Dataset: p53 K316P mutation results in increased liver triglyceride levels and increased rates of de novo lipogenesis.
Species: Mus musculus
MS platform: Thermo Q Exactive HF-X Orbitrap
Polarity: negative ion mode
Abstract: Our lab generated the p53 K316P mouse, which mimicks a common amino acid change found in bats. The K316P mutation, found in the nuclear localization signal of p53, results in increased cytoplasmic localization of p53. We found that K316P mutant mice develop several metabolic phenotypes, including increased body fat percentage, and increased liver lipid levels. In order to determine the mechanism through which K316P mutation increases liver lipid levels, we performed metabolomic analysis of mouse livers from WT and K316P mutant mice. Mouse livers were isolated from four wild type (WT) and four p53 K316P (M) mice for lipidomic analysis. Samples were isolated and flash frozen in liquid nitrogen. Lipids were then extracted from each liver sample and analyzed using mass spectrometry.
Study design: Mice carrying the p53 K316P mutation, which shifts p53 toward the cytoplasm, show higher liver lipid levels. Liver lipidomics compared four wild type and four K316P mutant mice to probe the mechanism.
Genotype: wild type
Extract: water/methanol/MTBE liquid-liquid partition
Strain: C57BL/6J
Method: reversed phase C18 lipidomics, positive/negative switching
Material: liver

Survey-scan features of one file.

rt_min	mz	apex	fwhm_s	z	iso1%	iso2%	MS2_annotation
10.10	529.5339	7.1e6	6	1	40	-
10.10	782.4977	5.5e6	9	1	48	-
10.10	279.2332	4.2e6	7	-	-	-
10.10	1526.0383	3.6e6	6	1	107	92
10.10	1489.0489	3.1e6	6	1	54	37
10.12	740.5253	3.0e8	7	1	44	-
10.12	773.5353	6.9e7	10	1	47	13	PG 36:2, C42H79O10P [M-H]-
10.12	840.5776	4.0e7	6	1	48	15	C46H83NO10P-
10.12	1456.0402	2.6e7	6	1	88	42
10.12	780.5566	1.3e7	7	1	46	13	C44H79NO8P-
10.12	1482.0533	1.1e7	5	1	81	37
10.12	1510.0877	7.5e6	6	1	106	49
10.12	1536.1033	5.8e6	5	1	69	46
10.12	1552.0551	4.3e6	6	1	76	-
10.12	1486.0887	3.4e6	5	-	-	-
10.12	1507.0609	3.0e6	10	-	-	-
10.12	730.5407	2.8e6	9	1	52	-
10.12	866.5932	1.9e6	6	-	-	-
10.12	1606.1060	1.6e6	6	1	120	-
10.15	1481.0420	4.1e6	11	-	-	-
10.15	808.5128	3.9e6	7	1	42	-
10.17	911.5674	1.2e7	6	1	48	23	PI 40:5, C49H85O13P [M-H]-
10.17	265.1480	2.9e6	15	-	-	-
10.17	761.5825	2.0e6	5	-	-	-
10.17	1699.0977	1.9e6	5	-	-	-
10.17	1603.0761	1.7e6	5	-	-	-
10.19	887.5669	2.6e8	6	1	55	16	PI 38:3, C47H85O13P [M-H]-
10.19	955.5532	2.2e6	5	-	-	-
10.21	838.5978	1.5e7	5	1	41	-
10.21	812.5826	1.1e7	5	1	49	-
10.21	786.5307	9.7e6	16	1	47	-
10.21	778.5770	4.5e6	6	1	56	-
10.21	752.5615	3.6e6	6	-	-	-
10.21	1671.1429	2.3e6	6	-	-	-
10.21	848.5457	2.0e6	18	1	78	-
10.23	899.5671	2.2e7	8	1	55	19	PI 39:4, C48H85O13P [M-H]-
10.23	1598.1184	1.2e7	6	1	96	63
10.23	904.6088	1.2e7	6	1	51	15
10.23	1644.1247	7.9e6	8	1	89	42
10.23	1721.1583	7.8e6	5	1	99	54
10.23	1662.1702	6.2e6	5	1	105	61
10.23	1636.1534	3.3e6	8	1	114	-
10.23	844.5886	3.1e6	8	-	-	-
10.23	1572.1037	1.5e6	5	-	-	-
10.25	878.5935	6.5e8	6	1	55	17
10.25	818.5725	1.8e8	6	1	55	15
10.25	1712.1871	6.4e7	6	1	108	59
10.25	1624.1300	2.3e6	6	1	125	-
10.25	868.5638	2.2e6	6	1	67	50
10.25	1734.1623	2.0e6	5	-	-	-
10.27	816.5783	4.6e7	8	1	46	-
10.27	756.5566	1.7e7	8	1	39	12	C42H80NO8P [M-H]-
10.27	1574.1178	1.1e7	6	1	108	54
10.27	1650.1726	1.1e7	6	1	92	58
10.27	1688.1849	5.4e6	6	1	91	52
10.27	946.5799	5.0e6	9	1	48	-
10.27	1781.1738	2.7e6	5	-	-	-
10.29	766.5401	3.8e7	9	1	45	-
10.29	879.0860	1.9e6	8	-	-	-
10.31	709.5532	1.4e7	6	1	40	9
10.31	1556.1085	1.4e7	6	1	93	57
10.31	1586.1193	5.9e6	5	1	99	60
10.31	1582.1244	4.8e6	6	1	99	59
10.31	778.5395	4.1e6	8	1	46	-
10.31	799.5501	2.2e6	5	1	42	-
10.31	1464.0456	1.7e6	4	1	71	-
10.31	1490.0594	1.6e6	5	1	104	-
10.33	722.5143	1.6e8	6	1	45	10
10.33	752.5247	7.5e7	6	1	47	13	PE 37:4, C42H76NO8P [M-H]-
10.33	748.5300	5.8e7	8	1	49	14
10.33	790.5017	3.0e6	5	-	-	-
10.33	1446.0353	2.7e6	5	1	90	-
10.33	761.5360	2.5e6	6	-	-	-
10.33	1472.0512	2.4e6	5	1	80	-
10.33	1476.0451	2.4e6	5	1	85	-
10.33	671.4673	1.6e6	24	-	-	-
10.35	788.5823	4.0e6	6	1	46	-
10.35	814.5973	1.9e6	6	-	-	-
10.38	836.5447	8.0e6	10	1	47	16
10.38	1426.8426	3.5e6	5	-	-	-
10.38	875.5653	2.3e6	5	-	-	-
10.40	913.5823	2.0e7	6	1	51	16	C49H87O13P [M-H]-
10.40	813.5481	4.8e6	10	1	26	-
10.40	824.5459	2.8e6	19	1	56	-
10.40	1452.8588	1.9e6	9	-	-	-
10.40	751.5435	1.8e6	10	-	-	-
10.42	816.5553	2.1e7	5	1	43	-
10.42	858.5284	6.5e6	6	1	64	-
10.42	1624.1346	3.6e6	4	-	-	-
10.42	843.5981	2.6e6	4	-	-	-
10.42	898.6210	1.9e6	8	-	-	-
10.44	790.5405	7.2e8	6	1	50	14
10.44	1582.0853	3.3e7	5	1	103	49
10.44	1524.1012	2.6e7	6	1	95	50
10.44	728.5241	7.6e6	9	1	52	-	C40H76NO8P [M-H]-
10.44	1626.1476	6.1e6	8	1	108	-
10.44	480.3095	2.6e6	8	-	-	-
10.44	327.2328	2.3e6	6	-	-	-
10.46	778.5617	1.0e8	8	1	43	14
10.46	1600.1325	9.7e7	6	1	103	56
10.46	1550.1170	4.2e7	8	1	101	51
10.46	718.5401	4.0e7	8	1	43	10
10.46	881.6112	1.4e7	9	1	35	-
10.46	1690.1990	6.2e6	8	1	100	46
10.46	218.7420	4.2e6	9	-	-	-
10.46	821.5911	3.5e6	9	-	-	-
10.46	1512.1203	3.2e6	5	-	-	-
10.46	844.5640	2.1e6	8	-	-	-
10.48	854.5928	8.5e8	9	1	52	15	C47H85NO10P-
10.48	1664.1860	9.8e7	6	1	107	57
10.48	1588.1539	2.7e7	6	1	100	-
10.48	1538.1363	1.2e7	8	1	109	67
10.50	804.5772	3.8e8	8	1	48	13
10.50	794.5718	2.5e8	9	1	51	14
10.50	744.5560	1.4e8	8	1	46	11
10.50	1614.1691	1.0e8	6	1	102	-
10.50	1564.1533	3.0e7	8	1	96	53
10.50	698.5135	3.4e6	7	-	-	-
10.50	281.2485	2.2e6	8	-	-	-
10.50	1682.1580	1.9e6	7	-	-	-
10.50	723.4974	1.6e6	7	-	-	-
10.55	582.5108	5.9e6	5	-	-	-
10.55	536.5053	4.8e6	5	-	-	-
10.55	922.5802	3.5e6	9	-	-	-
10.55	872.5633	1.7e6	10	-	-	-
10.57	775.5983	2.4e7	5	1	48	-	SM 36:1;O2, C41H83N2O6P [M+HCOO]-
10.57	715.5769	2.3e7	5	1	38	-
10.57	1590.1656	1.6e7	13	1	108	55
10.57	1576.1319	8.2e6	18	1	105	-
10.57	748.5307	6.9e6	6	-	-	-
10.57	858.6096	4.9e6	12	-	-	-
10.59	1640.1866	2.5e7	9	1	96	74
10.59	913.5829	2.0e7	5	1	62	19	PI 40:4, C49H87O13P [M-H]-
10.59	892.6082	5.0e6	6	1	59	-
10.59	863.5657	2.0e6	6	-	-	-
10.61	830.5934	1.2e9	6	1	50	14
10.61	770.5718	3.8e8	6	1	48	12
10.61	1616.1851	2.1e8	6	1	100	52
10.61	898.5814	6.7e6	6	-	-	-
10.61	810.5678	5.7e6	5	-	-	-
10.61	820.5623	2.9e6	5	-	-	-
10.61	1684.1730	2.8e6	5	1	135	-
10.61	772.5209	2.0e6	6	-	-	-
10.63	218.7401	4.5e6	15	-	-	-
10.65	1552.1328	2.3e8	6	1	94	50
10.65	1503.1210	3.0e6	6	-	-	-
10.68	792.5554	4.3e7	8	1	65	-
10.68	283.2641	4.7e6	9	-	-	-
10.68	1527.1229	4.6e6	8	-	-	-
10.70	766.5404	2.1e9	8	1	47	13
10.70	1534.0863	3.3e8	5	1	97	49
10.70	1560.0993	1.3e7	6	1	86	51
10.70	766.9290	1.2e7	9	1	45	-
10.70	303.2330	9.9e6	6	-	-	-
10.70	1484.0688	7.2e6	6	1	95	-
10.70	480.3095	4.4e6	8	-	-	-
10.72	716.5247	2.3e7	8	1	44	14	PE 34:1, C39H76NO8P [M-H]-
10.72	1556.0526	6.8e6	5	1	94	-
10.72	889.5820	2.0e6	12	-	-	-
10.72	862.5614	1.8e6	15	-	-	-
10.74	834.5276	1.3e7	10	1	50	-	C46H77NO10P-
10.74	1602.1499	6.6e6	4	1	110	71
10.76	1578.1484	3.3e7	6	1	96	51
10.76	880.6089	2.0e7	5	1	62	-
10.76	581.5267	1.3e7	6	1	38	-
10.76	838.5617	6.9e6	31	-	-	-
10.76	820.5877	6.0e6	5	1	48	-
10.76	801.5660	2.4e6	6	-	-	-
10.78	856.6087	2.1e8	6	1	53	15
10.78	796.5875	6.7e7	6	1	52	14	C45H84NO8P [M-H]-
10.78	1668.2183	7.9e6	4	1	100	55
10.78	1642.2015	5.2e6	5	-	-	-
10.78	924.5958	2.3e6	5	1	40	-
10.80	774.5455	4.6e7	6	1	48	-
10.80	1555.1522	3.9e7	6	1	47	16
10.80	804.5531	1.2e7	5	1	72	17
10.80	1548.1050	2.4e6	8	-	-	-
10.80	1533.0720	2.4e6	10	-	-	-
10.80	1562.1477	2.2e6	5	1	47	-
10.80	1591.1533	1.9e6	10	1	67	-
10.82	742.5410	8.2e8	6	1	45	12
10.82	1486.0873	6.2e7	5	1	95	50
10.82	750.5455	4.0e7	6	1	42	-
10.82	1510.0864	2.7e7	8	1	85	58
10.82	868.6090	2.4e7	6	1	51	17	C48H87NO10P-
10.82	1528.1336	1.1e7	6	1	94	42
10.82	1518.0869	6.1e6	6	1	99	69
10.82	1566.1508	6.0e6	6	1	88	55
10.82	1494.0920	5.4e6	5	1	115	48
10.82	279.2332	5.1e6	6	-	-	-
10.82	802.5621	2.8e6	38	1	59	-
10.82	762.5665	2.0e6	5	-	-	-
10.85	810.5297	1.3e7	13	1	54	-
10.85	818.5955	9.9e6	6	1	52	-
10.85	808.5887	6.8e6	6	1	45	-
10.85	1508.0690	4.9e6	6	1	111	-
10.85	1516.1374	3.5e6	5	1	92	-
10.85	758.5721	2.9e6	9	1	69	-
10.85	777.6135	1.9e6	4	-	-	-
10.87	839.5649	4.0e6	24	-	-	-
10.87	915.5991	3.1e6	6	1	63	-	PI 40:3, C49H89O13P [M-H]-
10.87	1532.0669	2.1e6	10	-	-	-
10.87	1524.1071	1.9e6	8	-	-	-
10.91	790.5988	1.5e7	6	1	55	-
10.91	788.5466	9.6e6	18	1	43	-
10.91	730.5752	5.4e6	6	1	51	-
10.91	804.5794	3.2e6	16	1	44	-
10.91	779.5799	2.2e6	5	-	-	-
10.93	792.5565	5.3e7	6	1	48	-
10.93	906.6247	2.2e7	6	1	61	-	C50H88NO8P [M+HCOO]-
10.93	1480.8913	1.9e7	6	1	81	40
10.93	764.5829	9.9e6	6	1	40	-
10.93	840.6139	5.6e6	6	1	44	-
10.93	704.5614	3.9e6	6	1	48	-
10.93	789.6135	3.8e6	5	-	-	-
10.93	729.5934	2.5e6	5	-	-	-
10.93	860.5437	1.8e6	5	1	51	-
10.95	844.6090	4.8e7	6	1	51	21	C45H86NO8P [M+HCOO]-
10.95	882.6245	2.0e7	6	1	49	16
10.95	784.5879	1.6e7	6	1	49	15
10.95	1630.1847	2.3e6	5	1	90	53
10.95	878.5966	1.6e6	17	1	60	-
10.95	1560.1023	1.6e6	8	1	82	-
10.97	768.5562	1.7e8	7	1	46	-	PE 38:3, C43H80NO8P [M-H]-
10.97	836.5437	6.2e6	8	1	44	-
10.97	1538.1155	5.7e6	5	1	79	39
10.97	822.6038	5.4e6	6	1	52	-	C47H86NO8P [M-H]-
10.97	1568.1645	4.8e6	6	1	87	-
10.97	1562.1179	2.5e6	5	1	82	-
10.97	1277.8118	2.4e6	7	1	76	48
10.97	1606.1804	2.1e6	6	1	92	-
10.99	1454.8755	5.6e7	7	1	80	38
10.99	1550.1195	3.0e6	6	1	96	-
10.99	1261.8168	2.6e6	5	1	61	-
10.99	888.6256	1.8e6	5	1	41	-
11.02	750.5457	1.7e8	7	1	49	14
11.02	780.5563	8.8e7	5	1	50	14
11.02	776.5613	2.4e7	8	1	48	-
11.02	1520.1053	4.6e6	5	1	77	42
11.02	1532.1076	4.3e6	5	1	106	60
11.02	848.5452	2.4e6	8	1	61	-
11.02	1518.0897	1.5e6	7	-	-	-
11.04	818.5333	5.6e6	7	1	49	15	C44H78NNaO9P-
11.04	1251.7959	5.6e6	7	1	60	28
11.04	1235.8015	4.7e6	7	1	76	26
11.04	1502.0973	3.8e6	5	1	92	46
11.04	730.5407	2.6e6	8	1	47	-
11.06	700.5300	1.3e7	7	1	45	-	C39H76NO7P [M-H]-
11.06	816.6135	2.9e6	7	1	66	-
11.10	908.6394	4.6e6	8	1	53	-
11.10	778.5728	4.5e6	21	1	57	-
11.10	870.6245	3.8e6	5	1	52	-
11.10	886.5576	2.7e6	8	1	52	-
11.13	818.5721	4.2e7	5	1	51	16
11.13	753.5643	8.4e6	5	1	23	-
11.13	1606.1809	2.9e6	5	1	86	55
11.13	862.5594	2.6e6	6	-	-	-
11.13	702.5438	2.1e6	8	1	41	-
11.15	794.5721	7.9e7	6	1	49	16
11.15	806.5935	5.8e7	7	1	50	13
11.15	882.6244	5.8e7	7	1	53	17
11.15	746.5721	2.4e7	7	1	47	11
11.15	756.5563	1.9e7	5	1	46	13
11.15	822.6052	1.6e7	7	1	61	13	C47H85NO8P-
11.15	1594.2005	7.1e6	7	1	98	56
11.15	1582.1794	5.5e6	7	1	102	52
11.15	1670.2324	5.3e6	5	1	94	64
11.15	1556.1641	2.9e6	8	1	90	39
11.15	1632.1979	2.3e6	6	1	81	57
11.15	1544.1628	1.8e6	5	-	-	-
11.15	1568.1834	1.6e6	4	1	100	-
11.17	832.6093	2.3e8	8	1	48	14
11.17	772.5877	7.7e7	7	1	51	13
11.17	1620.2163	1.4e7	5	1	100	45
11.17	726.5457	1.2e7	8	1	37	-
11.17	900.5959	4.3e6	8	1	41	14
11.19	1185.7373	5.3e6	9	1	60	30
11.19	1646.2305	2.2e6	11	1	106	57
11.21	1643.2722	3.4e6	9	1	108	51
11.23	855.6617	6.0e7	7	1	55	16	SM 42:3;O2, C47H91N2O6P [M+HCOO]-
11.23	795.6403	3.7e7	7	1	50	13
11.23	812.5832	2.8e6	7	1	47	-
11.23	923.6489	2.2e6	7	1	59	-
11.26	803.6302	6.0e7	7	1	47	14	SM 38:1;O2, C43H87N2O6P [M+HCOO]-
11.26	743.6087	4.1e7	7	1	49	14
11.26	776.5618	5.9e6	7	1	51	-
11.26	728.5613	5.7e6	7	1	42	-
11.26	1617.2561	4.1e6	10	1	91	56
11.26	1669.2895	3.2e6	5	1	104	52
11.26	1614.2915	2.7e6	5	1	88	50
11.26	1500.9177	1.9e6	7	1	84	-
11.26	871.6175	1.8e6	7	1	54	-
11.26	1589.2808	1.5e6	5	-	-	-
11.28	858.6247	1.1e8	7	1	54	17
11.28	829.6461	4.3e7	12	1	52	15	SM 40:2;O2, C45H89N2O6P [M+HCOO]-
11.28	798.6037	3.7e7	7	1	48	13
11.28	769.6243	2.8e7	10	1	54	13
11.28	1468.8913	1.1e7	7	1	81	36
11.28	1673.2520	4.0e6	5	1	46	-
11.28	821.5895	3.5e6	16	-	-	-
11.28	926.6111	2.5e6	8	1	69	-
11.28	897.6338	1.6e6	11	1	58	-
11.28	610.5424	1.6e6	7	-	-	-
11.30	1608.1951	4.1e6	7	1	96	56
11.30	1579.2192	2.3e6	7	1	97	-
11.30	1553.2062	1.8e6	7	1	87	77
11.32	794.5724	1.3e8	7	1	48	15
11.32	1590.1491	2.6e6	5	1	113	54
11.32	753.5650	2.1e6	8	-	-	-
11.32	1249.8172	1.7e6	7	1	65	-
11.34	744.5567	6.0e7	7	1	44	-
11.34	862.5599	6.0e6	7	1	50	21
11.34	718.5408	4.1e6	5	1	43	11	PE 34:0, C39H78NO8P [M-H]-
11.34	812.5442	3.6e6	7	1	47	13
11.34	1540.1330	2.6e6	5	1	97	49
11.34	764.5620	2.3e6	5	-	-	-
11.34	892.6462	1.5e6	5	1	64	-
11.39	828.5933	1.8e6	5	1	65	-
11.41	884.6402	7.8e6	7	1	55	-
11.41	754.6213	4.2e6	7	1	52	-
11.41	824.6191	2.2e6	7	1	54	-	C47H87NO8P-
11.41	806.6516	1.8e6	11	1	48	-
11.41	852.6586	1.8e6	5	1	53	-
11.43	802.5776	1.7e7	5	1	52	-
11.43	800.6276	3.9e6	5	1	46	-
11.43	790.5978	1.7e6	7	1	51	42
11.46	770.5721	5.1e7	7	1	48	-
11.46	875.6875	5.1e6	5	1	55	14
11.46	838.5605	4.0e6	11	1	55	-
11.46	815.6662	2.6e6	7	1	54	-
11.46	599.5298	2.5e6	7	1	35	36	C36H72ClN2O2-
11.46	910.6558	1.5e6	7	-	-	-
11.48	778.5772	3.8e7	7	1	54	-
11.48	609.5584	2.0e7	7	1	42	9
11.48	846.6244	4.2e6	7	1	56	14
11.48	563.5528	3.0e6	7	1	43	-
11.48	846.5646	2.7e6	7	1	54	-
11.48	911.6521	2.1e6	8	1	55	15
11.50	843.6615	2.6e7	8	1	55	16	SM 41:2;O2, C46H91N2O6P [M+HCOO]-
11.50	783.6401	1.6e7	9	1	55	14
11.50	849.6719	5.2e6	7	1	60	15
11.50	789.6510	3.1e6	7	1	52	-
11.50	906.6357	2.9e6	7	1	54	-
11.50	805.6450	2.0e6	5	-	-	-
11.50	857.6756	1.6e6	7	1	54	-
11.55	1482.9072	3.9e7	5	1	81	41
11.55	804.5918	5.2e6	15	1	55	-
11.55	868.6455	2.1e6	7	1	52	-
11.55	934.6552	1.8e6	5	1	48	-
11.55	1550.8945	1.5e6	7	1	97	47
11.57	817.6462	4.2e7	7	1	49	13
11.57	757.6245	2.8e7	7	1	47	13
11.57	792.6149	2.9e6	7	1	63	19
11.57	886.6361	1.5e6	7	-	-	-
11.59	1263.8337	4.9e6	7	1	68	37
11.59	1279.8281	4.3e6	5	1	81	31
11.59	1147.7859	2.1e6	7	1	73	27
11.59	890.6414	1.7e6	7	1	50	-
11.61	822.6044	4.3e6	7	1	42	-	PE 42:4, C47H86NO8P [M-H]-
11.61	826.6804	1.5e6	7	1	53	-
11.64	778.5776	2.9e7	7	1	48	-
11.64	846.5649	2.6e6	7	1	57	-
11.66	265.1483	3.7e6	11	1	13	4
11.68	728.5618	9.9e6	7	1	45	-	C41H79NO7P-
11.68	846.6695	1.7e6	7	-	-	-
11.68	936.6727	1.7e6	5	1	48	19
11.68	801.6671	1.5e6	5	-	-	-
11.70	814.6432	2.1e6	8	1	50	-
11.70	768.6379	2.0e6	7	-	-	-
11.73	860.6406	1.2e7	7	1	54	16
11.73	780.5898	7.7e6	22	1	50	14
11.73	800.6197	4.4e6	7	1	49	-
11.73	910.6560	4.2e6	7	1	63	-
11.75	834.6252	6.8e6	7	1	51	19
11.75	774.6046	2.1e6	7	1	53	-
11.75	730.5744	1.7e6	9	1	36	-
11.77	925.6647	1.2e7	7	1	54	15
11.77	754.5770	3.0e6	7	1	49	-
11.79	857.6768	4.1e8	5	1	55	16	SM 42:2;O2, C47H93N2O6P [M+HCOO]-
11.79	797.6555	2.4e8	5	1	52	14
11.79	1670.3540	4.4e7	5	1	103	61
11.79	1738.3409	5.2e6	7	1	104	62
11.79	847.6489	3.8e6	7	-	-	-
11.79	863.6878	3.0e6	7	1	64	-
11.79	874.6677	2.8e6	7	1	49	-
11.79	858.1335	2.2e6	9	-	-	-
11.79	912.6704	2.0e6	7	1	41	-
11.79	803.6668	1.9e6	5	1	54	-
11.84	1644.3385	2.8e7	5	1	106	58
11.84	832.0986	2.7e6	6	-	-	-
11.84	1712.3274	2.4e6	10	1	109	71
11.84	218.7361	1.8e6	12	-	-	-
11.86	831.6617	5.4e8	6	1	51	15
11.86	771.6399	3.7e8	6	1	49	13
11.86	1618.3221	7.5e7	5	1	98	54
11.86	690.6055	2.1e7	6	1	48	16
11.86	644.6000	1.4e7	6	1	49	13
11.86	899.6486	1.0e7	9	1	58	20
11.86	886.6563	5.1e6	7	1	52	11
11.86	821.6323	3.4e6	13	1	35	-
